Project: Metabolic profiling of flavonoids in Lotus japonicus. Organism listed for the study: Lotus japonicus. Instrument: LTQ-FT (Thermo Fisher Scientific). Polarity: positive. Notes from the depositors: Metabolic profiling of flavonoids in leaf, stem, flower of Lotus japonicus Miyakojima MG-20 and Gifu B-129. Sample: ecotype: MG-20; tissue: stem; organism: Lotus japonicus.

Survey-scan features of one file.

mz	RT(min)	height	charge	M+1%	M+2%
810.3908	49.85	1.4e4	1	39	-
235.1803	49.87	3.0e4	1	17	-
562.3411	49.87	1.5e4	-	-	-
1089.5822	49.90	1.4e4	1	72	26
680.3121	49.90	9.2e3	1	32	-
308.0005	49.92	2.5e4	-	-	-
1102.6581	49.92	1.2e4	-	-	-
317.0655	49.92	8.7e3	-	-	-
271.1878	49.94	3.3e4	1	13	-
405.2078	49.95	1.0e4	-	-	-
405.4587	49.95	8.7e3	-	-	-
1123.6322	49.97	2.6e4	-	-	-
309.9975	49.97	2.2e4	-	-	-
628.2895	49.97	1.6e4	1	26	-
1175.5829	49.97	1.3e4	1	61	-
1013.5306	49.97	9.0e3	1	46	-
399.1624	49.97	8.7e3	-	-	-
308.0004	50.25	1.9e4	1	15	10
309.9978	50.28	2.6e4	1	8	30
550.8491	50.30	2.5e4	2	66	-
561.8406	50.30	1.2e4	-	-	-
405.2086	50.30	1.1e4	-	-	-
304.6410	50.30	1.1e4	-	-	-
1118.7250	50.30	9.8e3	-	-	-
304.6409	51.12	2.3e4	-	-	-
304.6380	51.12	9.1e3	-	-	-
405.2083	51.16	2.3e4	-	-	-
405.4591	51.16	1.9e4	-	-	-
609.2685	51.24	2.4e4	-	-	-
304.6415	51.35	3.1e4	2	34	-
405.4602	51.35	2.7e4	-	-	-
457.9690	51.35	2.0e4	-	-	-
408.4945	51.35	1.6e4	1	23	13
405.4644	51.35	1.4e4	-	-	-
203.0951	51.35	1.1e4	3	31	-
610.2715	51.35	1.0e4	-	-	-
270.1428	51.35	1.0e4	3	38	-
270.3100	51.35	9.2e3	-	-	-
609.2681	51.47	3.0e4	-	-	-
304.6375	51.47	1.0e4	2	20	-
405.2029	51.47	8.3e3	-	-	-
439.9578	51.49	1.5e4	-	-	-
405.4630	51.53	2.6e4	-	-	-
304.6417	51.57	3.2e4	-	-	-
842.8798	51.57	9.2e3	-	-	-
407.5010	51.57	8.4e3	-	-	-
409.4934	51.57	8.4e3	-	-	-
270.1417	51.63	1.1e4	-	-	-
405.2105	51.73	3.3e4	2	42	-
405.4598	51.73	2.7e4	-	-	-
457.9697	51.73	2.1e4	-	-	-
405.2142	51.73	1.8e4	2	41	-
407.4961	51.73	1.7e4	-	-	-
455.9718	51.73	1.6e4	-	-	-
842.3803	51.73	1.5e4	1	21	5
439.9596	51.73	1.5e4	1	13	-
812.4240	51.73	1.3e4	1	8	-
811.3962	51.73	1.2e4	1	11	-
270.1428	51.73	1.2e4	3	38	-
305.1438	51.73	1.1e4	-	-	-
459.9667	51.73	1.0e4	-	-	-
409.4928	51.73	8.3e3	2	32	-
304.6436	51.77	3.0e4	2	19	-
270.3103	51.84	9.7e3	-	-	-
407.5011	51.84	8.6e3	-	-	-
405.2079	51.96	3.2e4	-	-	-
270.3089	52.05	9.1e3	-	-	-
304.6411	52.09	3.2e4	-	-	-
407.4949	52.09	1.8e4	-	-	-
405.4637	52.27	1.4e4	-	-	-
270.1426	52.27	1.1e4	-	-	-
407.5022	52.33	9.1e3	2	58	-
405.2100	52.36	3.2e4	-	-	-
203.0961	52.36	1.1e4	-	-	-
407.4978	52.41	1.7e4	2	31	-
810.3930	52.45	2.8e4	1	44	-
816.9625	52.45	1.8e4	-	-	-
610.2706	52.45	1.2e4	1	18	-
405.2037	52.45	9.3e3	-	-	-
405.4604	52.47	2.7e4	-	-	-
408.4968	52.47	1.8e4	2	28	-
405.2137	52.47	1.7e4	2	41	-
304.6447	52.47	1.6e4	1	12	-
405.4647	52.47	1.4e4	2	30	-
408.5001	52.47	9.5e3	2	54	-
409.4942	52.47	9.0e3	-	-	-
270.1423	52.69	1.1e4	3	40	-
405.2145	52.74	1.7e4	2	40	-
455.9733	52.74	1.5e4	-	-	-
408.4998	52.74	9.6e3	1	44	33
270.3084	52.95	9.2e3	-	-	-
304.6408	53.06	2.9e4	-	-	-
610.2712	53.06	1.1e4	-	-	-
405.2033	53.08	9.4e3	-	-	-
304.6451	53.11	1.6e4	-	-	-
270.3097	53.11	9.6e3	-	-	-
409.4926	53.11	9.2e3	1	18	-
304.6437	53.24	3.0e4	2	19	-
270.1426	53.24	1.1e4	-	-	-
610.2716	53.27	1.0e4	-	-	-
405.7122	53.30	1.3e4	-	-	-
459.9685	53.30	1.1e4	-	-	-
408.5000	53.30	9.8e3	2	53	-
409.4966	53.30	9.0e3	-	-	-
304.6416	53.33	3.1e4	1	3	-
811.3958	53.33	1.3e4	-	-	-
816.9651	53.36	1.6e4	-	-	-
305.1434	53.56	1.1e4	-	-	-
408.4994	53.56	9.7e3	-	-	-
842.3797	53.59	1.6e4	-	-	-
405.7102	53.59	1.4e4	-	-	-
203.0958	53.59	1.0e4	-	-	-
270.3079	54.01	8.9e3	-	-	-
405.2088	54.03	3.2e4	-	-	-
304.6412	54.03	3.1e4	-	-	-
455.9713	54.03	1.6e4	-	-	-
270.3096	54.06	9.5e3	-	-	-
309.9979	54.11	8.3e3	-	-	-
304.6426	54.21	3.3e4	1	5	-
407.4969	54.21	1.8e4	2	33	-
405.7108	54.21	1.4e4	-	-	-
203.0962	54.21	1.0e4	3	34	-
610.2712	54.21	1.0e4	1	19	-
408.4996	54.21	1.0e4	2	51	-
409.4948	54.21	9.6e3	2	33	-
304.6377	54.31	1.1e4	-	-	-
270.3090	54.45	9.4e3	-	-	-
409.4917	54.45	9.3e3	2	27	-
203.0955	54.58	1.0e4	-	-	-
304.6443	54.82	1.6e4	2	33	-
1123.6899	54.82	1.6e4	1	63	-
203.0963	54.82	1.1e4	3	34	-
405.2142	54.86	1.7e4	-	-	-
814.9686	54.86	1.6e4	-	-	-
270.3094	54.86	9.7e3	-	-	-
820.9889	54.94	3.4e4	-	-	-
457.9688	54.94	2.1e4	-	-	-
610.2716	54.98	1.2e4	1	17	-
304.6376	55.00	1.1e4	1	8	-
309.9982	55.00	8.4e3	-	-	-
407.4969	55.10	1.9e4	-	-	-
304.6440	55.10	1.8e4	1	10	-
270.3095	55.10	9.6e3	-	-	-
409.4944	55.10	9.6e3	-	-	-
408.4956	55.14	2.0e4	1	25	-
304.6417	55.20	3.3e4	2	32	-
203.0955	55.23	1.1e4	-	-	-
405.2034	55.44	1.0e4	-	-	-
405.2084	55.47	3.2e4	-	-	-
610.2713	55.47	1.2e4	-	-	-
407.4953	55.49	1.8e4	-	-	-
455.9717	55.49	1.6e4	-	-	-
203.0959	55.49	1.1e4	-	-	-
459.9665	55.49	1.0e4	-	-	-
270.3094	55.49	9.5e3	-	-	-
270.1418	55.53	1.1e4	-	-	-
270.1435	55.58	1.2e4	3	41	-
405.2111	55.62	3.3e4	2	43	-
270.1408	55.62	9.7e3	3	51	-
820.9897	55.78	3.6e4	-	-	-
203.0959	55.78	1.1e4	-	-	-
304.6418	55.86	3.3e4	-	-	-
820.9888	55.96	3.5e4	-	-	-
405.2156	55.96	1.8e4	-	-	-
203.0964	55.96	1.0e4	-	-	-
270.1391	56.04	8.6e3	-	-	-
203.0956	56.06	1.1e4	3	34	-
270.3093	56.06	1.0e4	-	-	-
409.4918	56.06	9.0e3	2	33	-
305.1447	56.10	1.1e4	-	-	-
304.6374	56.17	1.0e4	-	-	-
405.2090	56.27	3.3e4	-	-	-
304.6445	56.30	1.7e4	1	11	-
610.2706	56.37	1.1e4	-	-	-
203.0953	56.42	1.1e4	3	20	-
405.4598	56.45	2.9e4	-	-	-
408.4969	56.45	1.8e4	-	-	-
457.9692	56.45	1.8e4	-	-	-
305.1446	56.45	1.1e4	-	-	-
304.6410	56.56	3.1e4	-	-	-
304.6448	56.94	1.7e4	-	-	-
